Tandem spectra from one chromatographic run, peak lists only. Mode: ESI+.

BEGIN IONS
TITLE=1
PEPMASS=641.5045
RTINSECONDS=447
71.0888 67
85.1042 132
89.0630 546
117.0950 75
127.1521 76
133.0905 999
177.1182 421
183.2175 125
221.1469 64
325.2092 531
326.2124 85
337.1151 409
338.1211 67
340.2318 65
END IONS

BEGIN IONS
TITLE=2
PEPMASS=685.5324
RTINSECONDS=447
71.0892 59
85.1043 84
87.0473 58
89.0628 581
113.1371 49
117.0950 80
127.1520 77
133.0902 999
134.0942 69
177.1177 419
183.2171 127
221.1454 65
362.2453 53
384.2601 54
END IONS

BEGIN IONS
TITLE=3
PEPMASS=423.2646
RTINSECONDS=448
134.9889 107
153.0000 438
162.9847 326
180.9959 999
181.9993 45
199.0071 155
237.0604 45
END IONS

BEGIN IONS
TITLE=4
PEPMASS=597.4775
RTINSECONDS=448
71.0892 53
85.1046 110
89.0630 678
117.0950 57
127.1524 55
133.0906 999
134.0942 74
177.1187 414
183.2173 131
221.1458 56
302.0770 51
384.2587 257
384.7600 86
415.2707 57
END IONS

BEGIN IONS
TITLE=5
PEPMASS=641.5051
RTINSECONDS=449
71.0885 72
85.1038 103
89.0628 598
117.0954 93
127.1517 66
133.0905 999
134.0940 67
177.1180 439
183.2172 163
221.1465 65
325.2093 112
337.1161 75
428.2871 483
428.7892 228
END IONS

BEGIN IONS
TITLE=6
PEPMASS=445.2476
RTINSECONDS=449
179.0739 44
259.0432 38
315.1076 52
333.1187 31
389.1832 71
443.3492 999
445.2477 148
END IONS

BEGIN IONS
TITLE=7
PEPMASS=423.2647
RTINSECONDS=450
134.9889 124
153.0000 491
162.9847 365
180.9958 999
181.9991 44
199.0069 155
237.0603 40
END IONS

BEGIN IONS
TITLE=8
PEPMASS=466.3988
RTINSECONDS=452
71.0889 108
85.1043 292
89.0626 999
133.0903 847
152.9998 65
162.9847 74
177.1177 360
180.9953 503
195.1301 65
199.0071 138
237.0589 82
239.1555 69
252.1764 212
283.1829 118
END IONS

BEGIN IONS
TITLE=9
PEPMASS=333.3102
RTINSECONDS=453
71.0887 158
85.1044 183
89.0626 413
105.0361 240
133.0891 91
149.0188 83
149.0642 999
150.0670 112
151.1004 230
197.0210 86
215.0287 102
END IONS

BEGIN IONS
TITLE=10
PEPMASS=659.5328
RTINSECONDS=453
85.1047 111
89.0628 476
117.0948 67
133.0901 999
134.0937 68
177.1175 495
183.2167 218
221.1451 134
271.2717 115
315.2992 85
459.2941 125
641.5024 242
642.5071 100
659.5336 113
END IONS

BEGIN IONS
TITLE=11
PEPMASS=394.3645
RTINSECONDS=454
71.0888 314
85.1047 196
89.0628 999
90.0661 73
97.1044 60
113.1349 84
133.0903 763
134.0958 88
151.1016 386
177.1170 184
183.2119 77
195.1278 908
230.1646 138
377.3334 174
END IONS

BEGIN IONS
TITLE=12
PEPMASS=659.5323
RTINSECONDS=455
85.1042 94
89.0625 497
113.1354 65
133.0899 999
134.0940 96
177.1176 569
183.2164 225
221.1460 131
271.2712 81
315.2988 91
459.2905 129
641.5025 211
642.5052 78
659.5328 98
END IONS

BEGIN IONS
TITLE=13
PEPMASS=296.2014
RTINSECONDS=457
139.0549 139
145.0228 118
161.0692 243
163.0297 301
181.0422 350
183.0838 354
189.0481 167
205.0974 301
207.0592 588
225.0741 132
233.0764 395
251.0881 838
277.1057 410
296.2029 999
END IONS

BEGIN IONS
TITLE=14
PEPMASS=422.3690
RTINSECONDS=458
71.0895 131
85.1037 252
89.0630 999
90.0669 92
131.0048 98
133.0899 738
151.0979 75
152.9995 408
162.9841 360
177.1180 158
180.9942 699
195.1284 89
199.0079 130
239.1550 249
END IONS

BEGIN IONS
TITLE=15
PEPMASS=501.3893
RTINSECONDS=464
441.3294 8
498.2909 33
499.2934 18
499.3871 193
501.3892 999
END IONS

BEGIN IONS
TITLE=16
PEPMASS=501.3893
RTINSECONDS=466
89.0626 5
105.0370 6
133.0906 8
498.2878 9
499.3869 113
501.3894 999
END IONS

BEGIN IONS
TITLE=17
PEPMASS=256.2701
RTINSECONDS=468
88.0801 109
102.0942 134
105.0363 34
116.1110 72
131.0050 55
149.0167 39
256.2701 999
END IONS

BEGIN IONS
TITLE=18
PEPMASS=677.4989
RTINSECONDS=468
337.1127 250
338.1166 38
365.1454 500
366.1482 106
677.4993 999
END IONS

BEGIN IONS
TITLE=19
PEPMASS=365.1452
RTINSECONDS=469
105.0357 50
243.1043 42
365.1454 999
END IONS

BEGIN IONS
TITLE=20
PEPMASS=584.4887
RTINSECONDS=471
85.1050 154
89.0624 568
133.0896 999
134.0930 112
177.1151 563
178.1211 94
197.2319 176
221.1470 194
270.3243 262
337.1136 177
371.2359 386
567.4650 360
568.4635 193
584.4922 187
END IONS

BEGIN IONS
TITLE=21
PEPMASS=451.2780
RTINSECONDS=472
89.0624 30
125.0666 18
133.0875 33
205.1616 17
206.1676 18
229.1639 27
239.1511 20
321.1413 22
395.2114 103
396.2197 22
449.2655 19
451.2781 999
END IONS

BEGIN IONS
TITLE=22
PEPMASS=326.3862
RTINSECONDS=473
85.1025 17
105.0378 15
184.2116 16
186.1975 16
186.2261 160
187.2275 28
326.3857 999
END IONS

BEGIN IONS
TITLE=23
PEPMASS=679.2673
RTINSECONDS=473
337.1124 488
338.1165 92
365.1448 999
366.1482 215
367.1505 29
677.4985 527
END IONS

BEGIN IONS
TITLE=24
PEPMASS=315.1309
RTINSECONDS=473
105.0359 396
106.0387 24
149.0636 999
150.0677 102
END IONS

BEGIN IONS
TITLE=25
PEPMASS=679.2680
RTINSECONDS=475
337.1122 485
338.1152 86
339.1245 20
365.1448 999
366.1476 200
677.3681 21
677.4976 766
END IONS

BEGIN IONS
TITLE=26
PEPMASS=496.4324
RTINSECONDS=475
89.0621 801
133.0904 801
177.1203 304
239.1495 300
261.1165 338
283.1841 999
439.2022 350
479.4003 289
END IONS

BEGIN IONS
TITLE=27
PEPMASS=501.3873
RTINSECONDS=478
261.1137 15
498.3712 28
499.3852 403
501.3880 999
END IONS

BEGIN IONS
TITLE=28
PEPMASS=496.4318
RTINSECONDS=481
89.0613 592
133.0901 705
177.1175 162
283.1813 366
284.1868 143
383.1340 172
439.2056 334
493.3439 999
494.3450 571
494.5794 262
END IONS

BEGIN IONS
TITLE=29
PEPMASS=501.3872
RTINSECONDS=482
121.0673 19
133.0911 14
337.1695 14
498.3771 21
499.3868 556
501.3867 999
END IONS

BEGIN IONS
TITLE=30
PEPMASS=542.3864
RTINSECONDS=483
97.0643 196
115.0787 999
125.0041 238
133.0888 644
149.0643 370
177.1179 264
233.0839 330
289.2595 172
327.2103 189
337.1139 797
503.3280 174
539.3953 198
540.3641 191
END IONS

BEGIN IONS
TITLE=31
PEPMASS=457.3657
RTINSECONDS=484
135.1207 34
137.1355 33
149.1354 32
159.1200 31
161.1357 34
175.1530 31
215.1471 40
421.3553 242
422.3616 109
437.3572 32
439.3651 83
440.3637 27
455.3579 384
457.3603 999
END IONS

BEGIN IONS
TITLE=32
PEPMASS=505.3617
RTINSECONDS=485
101.0627 33
337.1723 27
361.2247 23
501.3890 23
502.3917 261
503.3481 41
503.3969 111
505.3612 999
END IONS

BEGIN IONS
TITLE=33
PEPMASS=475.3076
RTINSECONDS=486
89.0249 41
113.0263 42
147.1191 45
157.0167 43
251.0062 37
251.0526 757
252.0556 107
307.1163 996
308.1191 195
363.1792 999
364.1816 238
419.2450 104
472.3493 112
473.3473 70
END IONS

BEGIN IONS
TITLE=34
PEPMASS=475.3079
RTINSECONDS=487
139.0066 85
157.0173 63
185.0135 49
251.0529 822
252.0560 88
269.0629 43
307.1155 999
308.1195 220
363.1784 805
364.1819 196
419.2413 106
420.2495 43
472.3576 34
473.3455 41
END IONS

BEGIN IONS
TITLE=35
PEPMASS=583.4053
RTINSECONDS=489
117.0934 29
175.1368 26
267.1638 24
313.2365 15
337.1158 17
371.2426 13
389.2578 16
505.3481 20
558.0292 21
563.3856 15
580.3973 25
580.8937 17
581.3904 18
583.4068 999
END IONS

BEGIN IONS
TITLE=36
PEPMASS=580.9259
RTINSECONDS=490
117.0952 475
157.1084 283
175.1366 639
233.1808 248
267.1637 999
331.2148 339
337.1149 398
371.2518 360
389.2594 307
437.2409 269
447.2988 538
505.3424 342
563.3939 358
579.3672 503
END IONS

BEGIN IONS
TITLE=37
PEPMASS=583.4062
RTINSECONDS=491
117.0955 15
133.0882 28
175.1394 16
267.1618 26
268.1638 15
337.1147 17
357.2678 13
389.2583 18
393.2158 15
505.3423 16
580.3998 32
580.8981 19
581.3919 15
583.4058 999
END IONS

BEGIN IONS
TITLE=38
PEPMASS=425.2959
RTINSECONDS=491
107.0885 25
134.9869 40
152.9980 82
162.9836 84
180.9932 163
425.2976 999
END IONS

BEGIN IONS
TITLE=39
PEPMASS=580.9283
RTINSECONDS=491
117.0956 833
175.1371 379
233.1762 349
235.0038 280
263.0009 293
265.1469 244
267.1628 999
337.1074 422
389.2563 311
447.3024 450
505.3444 410
563.3917 318
577.5292 287
579.3660 611
END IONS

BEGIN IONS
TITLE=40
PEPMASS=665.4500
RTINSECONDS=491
133.0885 45
283.2690 42
365.1422 79
367.1185 115
383.2862 42
445.3208 264
446.3196 79
507.2765 48
525.2924 145
662.4743 55
663.4045 339
663.4748 197
663.9012 245
665.4500 999
END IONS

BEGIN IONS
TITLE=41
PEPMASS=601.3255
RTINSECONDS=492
179.0721 86
259.0403 97
315.1037 280
316.1062 40
365.1439 30
471.1843 93
499.2560 83
500.2598 24
501.2690 41
527.2493 116
528.2527 40
545.2606 130
546.2631 57
601.3245 999
END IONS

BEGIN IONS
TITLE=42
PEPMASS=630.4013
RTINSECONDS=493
85.1042 71
89.0627 75
125.0019 123
133.0892 75
279.0649 76
323.0901 105
337.1163 60
357.2657 86
401.3010 84
402.2998 66
571.3895 57
627.4166 90
627.4656 81
630.3994 999
END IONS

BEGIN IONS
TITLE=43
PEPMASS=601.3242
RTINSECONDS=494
177.0330 38
179.0720 148
259.0393 174
315.1034 424
316.1072 49
443.1901 49
471.1854 114
499.2544 117
501.2686 51
527.2493 164
528.2524 47
545.2599 170
546.2641 47
601.3237 999
END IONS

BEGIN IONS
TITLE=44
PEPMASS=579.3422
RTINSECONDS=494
152.9980 62
162.9830 78
180.9937 445
199.0046 99
216.9940 92
219.0102 90
235.0056 359
237.0572 75
244.9896 210
263.0005 999
264.0038 90
319.0651 143
375.1283 58
449.2031 74
END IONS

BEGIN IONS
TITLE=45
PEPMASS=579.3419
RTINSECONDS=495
152.9982 76
162.9825 72
180.9937 502
199.0039 105
216.9943 81
219.0100 90
235.0051 376
237.0573 85
244.9900 206
263.0007 999
264.0039 90
319.0646 139
393.1382 52
449.2040 70
END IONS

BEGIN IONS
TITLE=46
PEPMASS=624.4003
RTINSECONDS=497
393.9779 21
476.0026 23
477.9977 43
540.0167 105
558.0274 38
622.0414 999
END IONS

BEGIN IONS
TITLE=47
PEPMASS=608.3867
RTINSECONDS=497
125.0030 69
133.0887 107
323.0960 121
339.2581 44
357.2643 68
367.1245 44
401.2977 126
402.3020 48
419.2317 56
445.3188 61
455.1753 45
605.3983 55
605.4382 47
608.3829 999
END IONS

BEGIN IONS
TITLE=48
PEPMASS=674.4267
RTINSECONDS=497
85.1050 67
125.0026 58
337.1132 483
365.0795 39
365.1419 882
367.1180 51
411.1487 47
445.3217 48
455.1766 53
489.3531 84
533.3784 71
569.3246 38
671.4838 70
674.4252 999
END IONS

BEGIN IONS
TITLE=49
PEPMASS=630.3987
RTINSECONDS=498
89.0619 88
125.0013 69
133.0902 61
169.0318 47
323.0932 66
367.1221 55
383.2844 49
401.2935 109
411.1447 46
445.3219 117
455.1755 59
499.2021 46
627.4373 47
630.3961 999
END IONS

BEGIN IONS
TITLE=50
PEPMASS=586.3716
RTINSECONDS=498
125.0039 56
169.0299 61
279.0654 48
313.2415 45
323.0949 108
357.2702 145
367.1232 49
401.2913 105
411.1466 61
445.3238 80
582.9056 218
583.4094 290
583.9058 140
586.3713 999
END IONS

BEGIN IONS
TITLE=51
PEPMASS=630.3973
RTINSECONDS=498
85.1052 46
125.0028 75
177.1154 41
323.0941 80
339.2556 41
367.1169 68
401.2945 92
411.1452 72
445.3262 69
455.1730 53
481.2726 42
489.3495 84
627.4453 51
630.3991 999
END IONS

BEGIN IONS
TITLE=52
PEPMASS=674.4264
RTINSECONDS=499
89.0606 48
125.0037 46
133.0902 76
337.1130 485
365.1437 993
367.1198 56
445.3268 45
455.1757 72
489.3477 68
499.2053 68
533.3770 66
551.2998 46
671.4756 51
674.4247 999
END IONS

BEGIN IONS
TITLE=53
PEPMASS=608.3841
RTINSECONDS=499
89.0616 51
125.0038 69
133.0889 50
323.0925 106
357.2717 60
365.1465 59
367.1213 41
401.2961 144
411.1434 44
445.3236 89
455.1784 53
489.3486 57
507.2798 42
608.3834 999
END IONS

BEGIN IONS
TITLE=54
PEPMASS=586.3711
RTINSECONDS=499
89.0626 61
117.0939 59
125.0023 72
323.0935 135
339.2559 71
357.2665 126
367.1224 89
401.2906 118
445.3206 91
455.1763 78
499.1997 84
582.8964 156
583.4092 166
586.3701 999
END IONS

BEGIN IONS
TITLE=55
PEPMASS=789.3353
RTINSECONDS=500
133.0895 10
147.0491 10
177.1152 14
184.0783 70
285.0144 11
355.0782 26
356.0791 64
357.0765 72
358.0759 21
445.2433 11
775.5480 9
776.5397 10
785.5075 13
789.3357 999
END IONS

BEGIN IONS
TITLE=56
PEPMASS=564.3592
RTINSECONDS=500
85.1035 65
125.0022 87
133.0883 110
143.0354 62
189.0424 57
279.0656 53
323.0928 121
357.2670 157
401.2953 163
445.3234 91
455.1820 58
525.3018 49
561.3806 63
564.3573 999
END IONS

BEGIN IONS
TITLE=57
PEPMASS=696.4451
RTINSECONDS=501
85.1031 45
89.0634 50
125.0027 78
133.0890 59
455.1738 40
489.3547 46
533.3807 70
577.4000 66
595.3351 51
621.4268 47
665.4548 46
693.4849 43
694.4652 776
696.4377 999
END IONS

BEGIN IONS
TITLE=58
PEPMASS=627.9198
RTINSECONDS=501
85.1040 517
125.0033 584
169.0297 957
323.0913 546
367.1216 999
401.2950 613
411.1458 690
445.3199 649
489.3475 688
499.2036 499
533.3782 747
621.4254 394
624.0540 438
625.0520 709
END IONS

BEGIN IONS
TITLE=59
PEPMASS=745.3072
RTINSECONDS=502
147.0504 12
184.0764 49
285.0168 16
355.0779 24
356.0796 41
357.0753 63
358.0745 16
375.0849 10
731.5126 13
741.4697 9
742.5068 9
743.4213 11
743.5066 11
745.3086 999
END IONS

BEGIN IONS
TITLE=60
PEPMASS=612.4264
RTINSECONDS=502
117.0942 28
209.0603 18
269.1401 16
283.2682 19
317.1824 18
389.2603 19
417.2461 15
445.3241 20
608.3782 17
608.8875 110
609.3879 133
609.9029 25
610.3602 20
612.4269 999
END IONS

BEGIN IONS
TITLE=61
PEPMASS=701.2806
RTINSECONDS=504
169.0324 12
184.0789 40
337.1152 9
356.0748 21
357.0749 60
365.1416 25
687.4979 21
697.4454 13
697.9504 20
698.4381 12
698.4796 17
699.3933 9
699.4485 12
701.2806 999
END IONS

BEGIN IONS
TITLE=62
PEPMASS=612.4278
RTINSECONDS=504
117.0911 29
133.0899 16
157.1058 19
315.1012 19
367.1209 17
446.3277 17
447.2973 22
505.3445 30
608.8845 112
609.3890 149
609.8915 40
610.3624 17
610.4119 20
612.4277 999
END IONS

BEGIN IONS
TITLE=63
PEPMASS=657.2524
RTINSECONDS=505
133.0910 11
169.0272 10
177.1132 10
287.0128 11
337.1096 10
338.1139 14
339.1171 20
357.0710 20
643.4650 16
653.9254 26
654.4075 19
654.4656 12
655.4597 17
657.2538 999
END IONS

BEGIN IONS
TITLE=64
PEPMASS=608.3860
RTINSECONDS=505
117.0937 57
125.0019 61
133.0889 84
355.0760 158
367.1211 107
401.2956 65
411.1463 77
445.3235 112
489.3494 110
499.1981 62
533.3766 70
543.2250 75
606.4099 619
608.3821 999
END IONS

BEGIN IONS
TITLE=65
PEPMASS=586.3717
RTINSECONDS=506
125.0045 60
133.0878 57
323.0944 81
367.1188 141
401.2956 77
427.3084 55
445.3225 109
455.1729 87
489.3473 70
499.2026 54
515.3657 58
577.4005 73
584.3936 166
586.3710 999
END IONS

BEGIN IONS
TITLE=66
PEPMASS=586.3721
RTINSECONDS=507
125.0013 82
367.1220 110
401.2924 73
411.1489 77
445.3222 121
455.1762 93
489.3475 121
499.1985 66
533.3744 74
559.3912 68
577.4026 80
583.4006 70
584.3957 559
586.3708 999
END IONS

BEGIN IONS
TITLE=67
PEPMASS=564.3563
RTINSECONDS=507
133.0886 62
207.1395 71
323.0896 95
367.1200 118
401.2935 117
411.1485 93
445.3222 172
455.1725 72
489.3481 75
533.3769 66
543.2249 55
559.3911 57
562.3831 156
564.3555 999
END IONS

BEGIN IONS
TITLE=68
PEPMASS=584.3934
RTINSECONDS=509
89.0623 140
125.0034 174
177.1154 151
323.0948 179
367.1148 288
401.2963 184
411.1472 248
445.3207 283
455.1739 195
489.3525 222
499.1987 199
533.3776 247
577.4030 400
584.3951 999
END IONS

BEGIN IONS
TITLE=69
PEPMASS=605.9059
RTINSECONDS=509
115.0762 477
125.0021 500
365.1440 999
367.1207 811
401.2958 465
411.1477 821
445.3221 737
489.3456 985
499.1970 517
533.3761 559
543.2285 497
559.3948 486
577.3989 945
603.4546 615
END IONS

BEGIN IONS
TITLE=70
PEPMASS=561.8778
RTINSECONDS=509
125.0014 386
133.0884 318
207.1387 561
323.0934 333
367.1191 483
401.2948 419
411.1502 264
445.3177 321
455.1730 360
489.3476 510
499.1999 230
533.3757 468
559.3927 423
559.4305 999
END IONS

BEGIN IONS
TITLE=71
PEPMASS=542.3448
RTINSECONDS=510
89.0611 77
125.0023 88
323.0913 142
337.1083 91
367.1181 120
401.2894 68
411.1482 107
445.3237 121
455.1729 102
489.3439 125
499.1981 89
533.3715 84
540.3668 614
542.3404 999
END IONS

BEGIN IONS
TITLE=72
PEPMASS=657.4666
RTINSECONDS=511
155.1058 19
337.1106 36
338.1165 53
339.1177 32
643.4673 25
653.9194 43
654.4283 29
655.4365 17
657.4675 999
END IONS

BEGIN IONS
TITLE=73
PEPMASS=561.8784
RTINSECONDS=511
89.0626 386
101.0623 500
207.1046 367
207.1387 999
323.0928 530
367.1219 579
401.2949 397
411.1476 374
445.3234 563
455.1715 361
489.3479 869
499.1990 389
515.3680 437
559.4163 443
END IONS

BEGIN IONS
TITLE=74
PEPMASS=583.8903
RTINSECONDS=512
85.1044 444
125.0014 325
169.0312 555
267.1625 353
323.0958 389
367.1193 562
411.1468 595
445.3193 725
455.1711 568
489.3494 999
499.1974 526
533.3799 386
543.2293 414
577.4062 589
END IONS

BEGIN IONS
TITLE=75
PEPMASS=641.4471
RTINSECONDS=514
85.1035 17
89.0612 18
117.0924 35
133.0891 28
175.1360 20
233.1799 14
325.2032 26
337.1135 20
621.4261 15
637.9084 21
638.3906 24
639.3950 13
639.4486 18
641.4468 999
END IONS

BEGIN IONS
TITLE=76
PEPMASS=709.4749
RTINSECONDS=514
184.0776 71
323.0917 113
337.1132 23
357.2677 42
365.1429 909
366.1463 178
367.1206 29
401.2928 120
445.3198 32
481.2650 29
707.4272 103
707.5015 45
707.9289 46
709.4760 999
END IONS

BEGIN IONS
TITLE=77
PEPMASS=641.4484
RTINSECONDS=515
117.0931 47
125.0023 14
157.1046 14
175.1348 14
233.1783 15
313.2025 9
325.2037 32
337.1122 26
389.2580 16
447.3025 24
505.3386 18
563.3868 14
637.9064 18
641.4473 999
END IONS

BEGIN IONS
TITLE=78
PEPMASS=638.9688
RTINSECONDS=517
81.0340 347
117.0944 838
157.1057 285
175.1372 691
313.2071 320
325.2060 710
337.1125 378
389.2505 322
447.2958 543
505.3450 292
563.3843 342
621.4323 469
635.4382 388
637.4026 999
END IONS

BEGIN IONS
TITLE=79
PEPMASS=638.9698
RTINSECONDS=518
117.0921 560
157.1064 356
175.1372 359
233.1774 388
313.2026 332
325.2040 686
337.1078 613
389.2588 627
447.2989 492
505.3502 589
621.4238 316
635.4385 474
636.4397 464
637.4091 999
END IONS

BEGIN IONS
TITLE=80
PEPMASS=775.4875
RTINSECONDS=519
85.1039 8
89.0611 8
133.0871 13
141.1635 8
184.0764 19
213.0579 11
229.2211 11
337.1079 14
339.2951 10
459.2767 9
465.3423 8
773.4603 13
773.5511 15
775.4847 999
END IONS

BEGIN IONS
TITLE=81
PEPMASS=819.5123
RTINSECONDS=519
125.0001 8
133.0881 13
141.1667 15
169.0274 9
184.0774 84
319.1207 8
337.1138 8
459.2816 9
503.3036 8
679.4229 9
738.5559 11
739.5660 7
817.5745 12
819.5122 999
END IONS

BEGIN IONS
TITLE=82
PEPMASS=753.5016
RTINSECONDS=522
146.9840 28
184.0758 64
279.0679 31
323.0911 47
339.2589 37
357.2652 39
367.1212 31
401.2955 107
402.2939 28
419.2253 27
437.2335 29
445.3212 30
617.5164 27
753.5030 999
END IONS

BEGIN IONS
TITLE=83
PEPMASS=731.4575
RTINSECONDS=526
125.0009 21
184.0762 999
185.0798 49
731.4567 611
END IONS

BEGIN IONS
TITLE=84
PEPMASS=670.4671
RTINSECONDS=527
117.0927 26
175.1368 20
186.1269 22
331.2119 12
389.2588 16
447.3007 23
505.3424 23
563.3782 15
621.4265 16
667.4508 25
667.5200 35
668.4582 14
668.5197 18
670.4682 999
END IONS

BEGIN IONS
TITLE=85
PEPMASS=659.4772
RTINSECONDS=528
115.0773 251
117.0928 999
157.1058 251
157.1257 303
175.1355 754
233.1781 340
313.1996 312
331.2155 381
371.2401 189
389.2566 796
447.2987 654
505.3418 480
563.3818 309
621.4282 363
END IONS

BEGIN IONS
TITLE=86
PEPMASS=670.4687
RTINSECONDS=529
117.0934 24
157.1260 10
175.1372 20
186.1284 11
313.2054 10
389.2593 24
447.2975 33
505.3449 21
563.3904 15
564.3857 10
621.4286 16
667.4568 22
667.5272 16
670.4682 999
END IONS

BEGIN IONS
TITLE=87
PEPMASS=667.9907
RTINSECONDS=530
115.0775 130
117.0931 149
175.1361 258
233.1789 131
313.2403 196
331.2156 136
357.2675 259
389.2597 159
447.3011 335
505.3459 180
563.3860 154
621.4282 179
665.4478 999
666.4539 434
END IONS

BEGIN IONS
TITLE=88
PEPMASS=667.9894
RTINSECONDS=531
115.0772 101
117.0939 164
157.1073 154
175.1373 199
186.1276 122
313.2390 123
331.2196 104
357.2667 158
389.2575 180
447.2978 162
505.3415 165
563.3845 98
665.4460 999
666.4553 410
END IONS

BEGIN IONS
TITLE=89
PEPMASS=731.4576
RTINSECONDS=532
125.0026 24
184.0764 999
185.0795 40
729.5085 23
731.4583 283
END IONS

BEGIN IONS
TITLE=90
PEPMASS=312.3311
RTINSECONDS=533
77.0412 27
88.0778 144
89.0811 27
95.0511 32
105.0347 440
106.0360 28
149.0619 999
150.0639 42
312.3323 852
END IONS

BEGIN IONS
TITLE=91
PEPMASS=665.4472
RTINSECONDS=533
115.0768 140
117.0931 149
175.1364 54
233.1789 62
337.1069 88
357.2649 150
437.2280 47
447.3007 90
505.3456 95
563.3853 96
662.4298 92
662.9470 76
663.4660 155
665.4457 999
END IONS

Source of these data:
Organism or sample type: Homo sapiens
Mass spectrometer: maXis
Preparation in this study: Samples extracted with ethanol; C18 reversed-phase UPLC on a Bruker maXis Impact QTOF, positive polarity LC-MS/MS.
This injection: material: feces; clinical group: healthy late preterm infant; method: C18 RP-UPLC maXis Impact positive mode
Repository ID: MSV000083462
